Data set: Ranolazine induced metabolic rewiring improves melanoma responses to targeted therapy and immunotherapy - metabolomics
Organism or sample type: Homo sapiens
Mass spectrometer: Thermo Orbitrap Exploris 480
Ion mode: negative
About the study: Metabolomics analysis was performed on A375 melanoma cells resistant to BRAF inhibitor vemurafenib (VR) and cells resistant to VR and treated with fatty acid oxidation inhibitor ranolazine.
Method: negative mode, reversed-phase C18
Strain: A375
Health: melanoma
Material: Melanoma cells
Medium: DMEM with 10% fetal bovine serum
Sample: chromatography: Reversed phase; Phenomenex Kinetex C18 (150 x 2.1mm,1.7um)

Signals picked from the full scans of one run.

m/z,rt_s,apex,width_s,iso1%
171.006,38,1.8e6,3,-
378.013,38,1.7e6,1,-
168.043,38,1.7e6,2,-
218.035,38,1.6e6,2,-
412.870,38,1.1e6,1,-
510.859,38,9.1e5,2,-
96.970,38,2.2e8,1,0
132.946,38,5.5e7,1,-
134.943,38,2.0e7,2,-
92.928,38,1.7e7,1,-
216.928,38,8.5e6,1,-
314.905,38,3.8e6,1,-
117.019,38,2.9e6,2,-
198.918,38,2.9e6,1,-
165.837,38,2.8e6,1,-
135.030,38,2.7e6,1,-
163.840,38,2.3e6,1,-
154.928,39,1.9e7,1,-
215.033,39,1.3e7,2,-
212.887,39,1.1e7,1,-
214.884,39,7.7e6,1,-
156.925,39,6.5e6,1,-
217.030,39,4.1e6,2,-
136.918,39,1.9e6,1,-
227.399,39,1.3e6,4,-
162.842,39,9.5e5,1,-
92.928,39,8.6e7,1,-
94.925,39,5.9e7,1,-
150.887,39,8.0e6,1,-
326.760,39,7.5e6,1,-
328.757,39,5.9e6,1,-
386.715,39,4.9e6,1,-
272.843,39,4.1e6,1,-
270.845,39,3.5e6,1,-
330.801,39,3.5e6,1,-
154.881,39,2.8e6,1,-
328.804,39,2.8e6,1,-
388.760,39,2.5e6,1,-
234.869,39,2.1e6,1,-
390.757,39,1.8e6,1,-
386.763,39,1.5e6,1,-
332.798,39,1.5e6,1,-
274.840,39,1.4e6,1,-
268.801,39,2.6e7,1,-
270.798,39,1.7e7,1,-
266.804,39,1.7e7,1,-
210.842,39,8.4e6,1,-
442.677,39,6.5e6,1,-
272.795,39,6.0e6,1,-
208.845,39,5.5e6,1,-
384.718,39,4.8e6,1,-
212.839,39,3.9e6,1,-
284.775,39,1.8e6,1,-
352.783,39,1.6e6,1,-
236.866,39,1.5e6,1,-
292.827,39,1.2e6,1,-
350.786,39,1.2e6,1,-
294.825,39,1.1e6,1,-
354.780,39,7.9e5,1,-
116.972,39,1.2e7,1,4
89.024,39,6.1e6,2,-
292.845,39,3.8e6,1,-
290.848,39,2.7e6,1,-
104.954,39,2.1e6,2,-
278.830,39,2.0e6,1,-
234.887,39,1.6e6,1,-
146.983,39,1.6e6,1,-
232.890,39,1.4e6,1,-
306.077,40,9.5e6,1,11
102.957,40,9.1e6,1,-
338.937,40,3.9e6,1,-
328.059,40,3.7e6,1,10
171.028,40,3.4e6,1,-
256.934,40,2.5e6,1,-
316.890,40,2.3e6,1,-
340.934,40,2.3e6,1,-
314.893,40,2.1e6,1,-
324.922,40,1.9e6,1,-
398.893,40,1.7e6,1,-
386.017,40,1.6e6,1,-
326.919,40,1.5e6,1,-
396.896,40,1.4e6,1,-
258.931,40,1.4e6,1,-
300.877,40,1.4e6,1,-
258.913,40,1.2e6,1,-
242.919,40,1.1e6,1,-
384.877,40,8.7e5,1,-
480.896,40,8.2e5,1,-
124.007,40,8.0e5,2,-
223.020,40,6.8e6,1,-
362.982,40,5.9e6,3,11
280.979,40,5.0e6,2,8
348.966,40,3.7e6,2,-
420.940,40,2.6e6,1,-
266.963,40,2.6e6,2,-
179.056,40,2.1e6,4,-
406.925,40,1.6e6,1,-
198.976,40,1.6e6,1,-
422.937,40,1.5e6,1,-
502.944,40,1.5e6,1,-
350.963,40,1.2e6,2,-
334.951,40,1.2e6,2,-
584.947,40,1.0e6,1,-
164.957,40,9.4e5,2,-
416.954,40,8.4e5,3,-
586.944,40,7.4e5,1,-
410.062,40,7.3e5,1,-
340.916,40,7.3e5,1,-
118.051,40,7.2e5,2,-
141.017,40,6.2e7,2,3
96.970,40,6.4e6,2,-
444.985,40,4.2e6,3,10
181.072,40,3.2e6,1,-
430.969,40,2.7e6,3,9
526.988,40,2.4e6,4,20
512.972,40,1.9e6,3,-
178.973,40,1.9e6,3,-
282.958,40,1.5e6,4,-
594.975,40,1.2e6,4,-
364.961,40,1.2e6,4,-
260.976,40,1.1e6,3,-
217.048,40,7.4e5,1,-
127.001,40,1.7e7,2,-
88.040,40,8.5e5,2,-
212.065,40,7.7e5,1,-
662.102,41,1.3e6,1,-
114.056,41,9.0e5,1,-
223.020,41,9.5e6,2,-
218.103,41,6.1e6,1,-
212.090,41,6.0e6,1,-
130.087,41,6.0e6,1,-
180.067,41,5.1e6,1,-
198.075,41,4.6e6,1,-
116.072,41,2.7e6,1,-
294.094,41,1.6e6,1,-
300.107,41,1.5e6,1,-
376.097,41,1.4e6,1,-
362.081,41,1.4e6,1,-
444.084,41,1.3e6,1,-
280.078,41,1.2e6,1,-
403.556,41,1.1e6,1,-
458.100,41,1.1e6,1,-
215.093,41,1.1e6,1,-
262.070,41,9.2e5,1,-
540.103,41,9.1e5,1,-
526.087,41,8.0e5,1,-
112.986,42,4.0e6,4,-
608.991,42,1.5e6,4,-
690.994,42,1.1e6,4,27
127.001,42,2.5e7,2,3
209.004,42,4.7e6,8,-
276.992,42,2.7e6,6,7
676.978,42,8.1e5,4,21
387.026,42,2.6e7,6,12
469.029,42,1.9e7,5,12
373.010,42,1.4e7,6,10
291.007,42,1.3e7,7,9
455.014,42,1.1e7,5,12
537.017,42,8.1e6,4,16
633.036,42,7.0e6,4,21
619.020,42,5.5e6,4,-
358.995,42,3.7e6,6,10
523.001,42,2.5e6,5,13
552.036,42,2.0e6,4,28
552.991,42,1.4e6,4,14
797.041,42,1.3e6,3,22
181.072,42,1.2e6,2,-
470.988,42,1.2e6,6,-
320.997,42,1.1e6,7,-
388.984,42,1.1e6,6,-
731.013,42,9.9e5,3,-
446.964,42,8.1e5,5,-
701.023,43,3.5e6,3,18
567.006,43,2.0e6,3,-
687.007,43,1.3e6,3,24
634.994,43,1.1e6,4,23
224.023,43,8.8e5,6,21
227.401,43,8.0e5,1,-
141.017,43,8.0e7,4,4
783.026,43,1.1e6,3,22
305.023,43,2.8e7,6,9
551.032,43,1.3e7,5,-
715.039,43,4.6e6,3,21
440.998,43,3.2e6,6,12
403.000,43,2.3e6,5,-
485.003,43,2.1e6,5,-
605.004,43,1.9e6,5,-
649.010,43,1.7e6,3,22
620.023,43,9.4e5,4,32
821.003,43,7.4e5,6,-
181.009,44,1.8e6,2,-
157.123,44,8.8e5,12,-
112.986,44,3.3e6,10,-
141.017,45,7.0e7,5,-
724.984,45,9.8e5,6,-
180.067,46,7.5e5,1,-
345.016,46,4.1e6,7,-
427.019,46,3.1e6,6,9
509.022,46,1.9e6,6,-
656.997,46,1.9e6,6,16
413.003,46,1.4e6,6,12
642.981,46,1.3e6,6,18
739.000,46,1.1e6,6,-
113.022,46,8.8e5,6,-
574.994,46,2.3e6,5,15
495.006,46,1.0e6,6,-
560.978,46,1.5e6,6,-
492.991,47,1.9e6,6,15
181.009,47,3.3e6,2,6
142.020,47,2.6e6,2,-
248.997,47,9.9e5,10,-
263.013,48,2.7e6,8,9
331.000,48,1.8e6,9,9
614.986,48,8.4e5,5,-
99.006,48,3.8e6,12,3
142.020,48,2.5e6,2,-
410.987,48,2.3e6,7,9
396.972,48,1.3e6,9,-
478.975,48,1.3e6,7,17
532.983,48,8.9e5,6,18
450.980,48,7.6e5,8,15
84.991,48,9.2e5,12,-
328.984,49,1.7e6,9,-
181.009,49,2.9e6,3,-
246.981,49,2.0e6,11,-
166.994,49,9.0e5,16,-
127.001,50,1.0e7,2,-
286.974,50,8.4e5,9,-
314.969,50,9.0e5,11,-
83.025,51,2.3e6,5,-
127.001,52,8.9e6,4,-
204.971,53,1.1e6,10,4
232.966,53,1.1e6,15,-
141.017,53,1.7e7,2,-
142.020,54,7.3e5,2,-
127.001,55,6.1e6,2,-
141.017,56,1.4e7,5,4
181.009,56,1.5e6,2,-
127.001,57,5.3e6,1,-
141.017,61,1.1e7,6,-
127.001,61,4.4e6,1,-
83.025,62,1.9e6,4,-
83.025,65,2.4e6,4,-
157.123,66,7.6e5,45,-
141.017,66,8.0e6,3,-
127.001,67,3.8e6,7,-
83.025,68,2.0e6,3,-
112.986,71,1.1e6,17,-
141.017,73,5.8e6,6,-
127.001,73,2.8e6,2,-
83.025,74,2.1e6,4,-
83.025,75,2.0e6,1,-
141.017,78,4.3e6,2,-
83.025,78,1.9e6,1,-
83.025,79,2.0e6,7,-
127.001,79,2.0e6,2,-
141.017,81,3.9e6,4,-
127.001,82,2.0e6,3,-
83.025,82,1.9e6,4,-
127.001,85,1.7e6,4,-
116.929,85,9.0e5,36,-
141.017,85,3.3e6,4,-
83.025,85,2.0e6,2,-
83.025,86,2.0e6,3,-
141.017,90,2.7e6,4,-
116.929,90,8.7e5,14,-
83.025,92,1.8e6,2,-
234.976,93,9.0e5,24,6
83.025,96,2.0e6,5,-
141.017,97,2.2e6,2,-
83.025,100,2.0e6,5,-
203.083,106,4.4e6,1,12
261.134,107,8.1e5,1,12
157.087,108,8.1e5,2,7
224.919,108,1.8e6,2,6
269.103,108,2.4e7,2,14
315.109,108,1.4e7,2,15
329.124,108,8.7e6,2,17
305.080,108,3.2e6,2,14
221.082,108,1.3e6,2,19
215.129,108,1.0e6,1,-
257.140,109,9.2e5,2,12
89.024,109,7.5e5,9,-
248.080,109,1.1e6,2,35
171.103,110,2.9e6,3,11
83.025,110,2.5e6,17,-
185.118,110,9.4e5,3,13
116.929,110,1.7e6,8,-
331.140,110,1.3e6,3,16
299.045,111,2.1e6,4,5
317.124,111,1.1e6,3,16
501.665,111,1.2e6,2,38
271.119,111,7.3e5,3,15
141.017,111,3.7e6,16,-
112.986,111,2.0e6,6,-
514.673,112,1.0e6,2,47
239.078,112,2.2e7,6,7
285.083,112,1.0e7,6,7
127.001,112,2.5e6,12,-
286.083,112,8.9e5,5,21
299.099,112,8.0e6,6,7
240.077,112,2.2e6,6,-
221.067,112,7.2e5,6,-
275.054,113,8.3e5,6,-
222.125,115,8.6e5,9,-
283.119,115,8.4e5,3,14
315.145,115,7.7e5,4,16
242.176,115,6.0e6,2,15
297.153,116,7.4e6,1,15
207.106,116,1.8e6,9,11
315.181,116,1.4e6,1,18
265.148,116,1.6e7,1,12
237.098,116,7.8e5,10,-
221.121,117,7.9e6,8,-
239.067,117,1.2e6,2,11
311.169,118,1.8e7,2,18
309.174,118,2.7e6,2,15
491.192,118,1.2e6,2,24
243.160,118,1.0e6,1,-
477.177,118,8.5e5,2,21
116.929,119,4.3e6,7,-
353.200,119,1.6e6,2,16
325.184,119,1.9e7,2,20
397.227,119,7.9e5,2,20
293.179,120,4.2e6,2,15
419.135,120,7.3e5,2,-
141.017,120,2.4e6,4,-
388.253,120,1.2e6,1,-
215.165,120,7.5e5,2,-
213.150,121,1.9e6,2,13
571.292,121,7.9e5,2,-
339.200,121,1.7e7,2,17
599.321,121,2.2e6,1,31
400.140,121,1.7e6,2,-
697.342,121,1.3e6,2,36
307.195,121,9.1e5,2,-
418.174,121,9.0e5,2,-
403.140,121,4.0e8,2,24
775.297,121,3.4e6,2,38
227.401,121,3.3e6,2,-
83.025,121,1.9e6,5,-
127.001,121,1.5e6,7,-
199.134,121,1.3e6,2,-
100.786,121,1.3e6,2,-
729.386,121,1.0e6,2,-
251.092,121,9.4e5,2,-
417.155,121,7.7e8,2,24
715.276,121,6.0e6,2,41
453.271,121,4.1e6,2,23
104.289,121,2.5e6,2,-
337.206,121,2.0e6,1,-
443.141,121,1.3e6,3,30
557.275,121,9.7e5,2,42
747.519,121,8.3e5,10,75
415.234,121,8.0e5,2,-
393.111,122,4.3e7,2,20
202.079,122,8.6e6,2,13
116.929,122,5.8e6,1,-
420.130,122,5.4e6,3,23
365.164,122,4.6e6,14,13
227.399,122,3.5e6,2,-
473.283,122,2.9e6,1,42
381.232,122,2.5e6,1,-
429.180,122,1.7e6,3,17
775.404,122,8.6e5,2,-
89.024,122,8.5e5,13,-
903.462,122,8.3e5,2,-
863.566,122,4.1e6,7,48
758.498,122,8.0e5,10,39
321.211,122,1.3e6,1,-
117.929,122,7.6e5,2,-
293.176,123,3.2e6,1,16
470.261,123,2.4e6,2,-
443.242,123,2.2e6,2,-
257.176,123,9.6e5,1,-
419.151,123,1.2e6,12,-
343.213,123,1.6e6,2,-
446.170,123,1.5e6,15,-
357.134,123,1.1e6,2,20
141.017,124,1.9e6,3,-
83.025,124,1.3e6,1,-
116.929,125,4.2e6,1,-
143.108,125,1.6e6,2,9
83.025,125,1.1e6,2,-
445.187,125,3.9e6,1,22
239.060,125,2.8e6,2,7
431.171,125,1.9e6,1,27
223.028,125,8.8e5,2,-
299.186,125,8.6e5,2,22
480.310,126,1.1e6,4,30
834.529,126,2.4e6,12,53
293.176,126,1.3e6,1,15
134.895,126,2.1e6,6,-
465.305,128,3.4e6,2,28
239.129,128,1.3e6,1,13
112.986,128,7.5e5,3,-
141.017,128,1.6e6,2,-
227.165,129,1.4e6,2,11
83.025,129,1.0e6,2,-
127.001,129,9.2e5,5,-
